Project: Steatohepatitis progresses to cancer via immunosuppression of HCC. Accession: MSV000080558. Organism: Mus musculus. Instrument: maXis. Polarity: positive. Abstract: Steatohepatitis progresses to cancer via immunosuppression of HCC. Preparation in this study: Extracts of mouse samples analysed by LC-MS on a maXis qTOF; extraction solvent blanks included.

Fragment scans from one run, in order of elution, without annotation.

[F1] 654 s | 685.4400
Big peaks, 33-100%: [685.4417]
Small peaks, 0-8%: [113.1371; 128.0390; 242.8610; 257.2012; 262.8723; 277.2248; 286.1930; 297.2297; 303.0144; 343.8243; 503.3828; 556.5355; 647.6225; 650.4248; 665.4543; 682.6462; 683.4809]

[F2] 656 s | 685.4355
Big peaks, 33-100%: [685.4382]
Small peaks, 0-8%: [184.0795; 213.1292; 213.7972; 279.2349; 322.6520; 334.1989; 348.3255; 355.6621; 368.1778; 412.3725; 432.3221; 474.2513; 603.9354; 655.7383; 671.1764; 682.4917; 682.6228]

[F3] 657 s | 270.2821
Big peaks, 33-100%: [270.2826]
Mid-size peaks, 8-33%: [85.1011; 135.0025; 223.1416; 254.9784]
Small peaks, 0-8%: [95.0851; 99.0797; 166.9859; 193.0050; 231.1265; 245.1897; 253.1131; 261.0224]

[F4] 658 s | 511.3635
Big peaks, 33-100%: [511.3661]
Mid-size peaks, 8-33%: [508.5467]
Small peaks, 0-8%: [95.0909; 158.9578; 161.1326; 184.0701; 240.0331; 256.2632; 256.9788; 277.1806; 339.2421; 341.3211; 357.2122; 364.1653; 408.4821; 412.3157; 508.5916; 509.5527]

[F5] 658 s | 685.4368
Big peaks, 33-100%: [685.4382]
Small peaks, 0-8%: [116.0728; 147.1231; 182.9221; 249.9245; 320.8278; 355.2776; 357.2191; 371.1099; 421.2375; 427.1306; 485.4622; 539.8440; 614.5134; 664.4539; 665.4614; 683.4310; 683.4779]

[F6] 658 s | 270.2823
Big peaks, 33-100%: [270.2826]
Mid-size peaks, 8-33%: [102.0916; 135.0015; 190.0050]
Small peaks, 0-8%: [140.1462; 168.1096; 185.0386; 204.9288; 252.2728; 259.1629]

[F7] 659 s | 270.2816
Big peaks, 33-100%: [270.2823]
Mid-size peaks, 8-33%: [98.0964; 220.0456]
Small peaks, 0-8%: [167.0590; 190.0014; 193.1257; 202.1168; 232.1075; 253.2633; 254.2525; 267.2716]

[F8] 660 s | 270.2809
Big peaks, 33-100%: [270.2841]
Small peaks, 0-8%: [83.0845; 97.0637; 107.0764; 111.1161; 143.9965; 152.1142; 166.9855; 175.9897; 186.1010; 186.1600; 204.9550; 251.1689; 252.9724; 256.1312; 267.2667]

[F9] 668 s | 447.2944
Big peaks, 33-100%: [447.2893]
Mid-size peaks, 8-33%: [155.0098; 428.3606]
Small peaks, 0-8%: [85.1028; 164.0822; 166.0896; 176.1497; 184.0765; 187.0337; 188.0475; 213.0460; 231.1462; 282.1302; 332.1817; 347.1884; 367.2854; 445.2714; 445.2998]

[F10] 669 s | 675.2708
Big peaks, 33-100%: [675.2661]
Mid-size peaks, 8-33%: [137.1053; 177.1163; 289.2201; 301.7079; 328.7482; 355.2645; 365.2292; 407.1375; 433.5270; 434.7080; 495.2572; 515.1848; 551.3210; 595.3009; 657.7814; 672.4517; 673.4703]

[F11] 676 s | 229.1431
Big peaks, 33-100%: [229.1420]
Mid-size peaks, 8-33%: [104.0406; 117.9808; 119.9617; 141.0552; 162.0510; 184.8938; 186.9395; 193.0208; 204.9943; 211.1189]
Small peaks, 0-8%: [166.9867; 170.0375; 186.9818]

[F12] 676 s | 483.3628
Big peaks, 33-100%: [480.5546; 483.3595]
Mid-size peaks, 8-33%: [119.0851; 147.0825; 249.2882; 282.2768; 324.2755; 360.2465; 435.2478; 437.3441; 468.2410]
Small peaks, 0-8%: [187.9718; 241.2411; 333.8316; 367.2498; 384.2819; 423.1014; 444.9011]
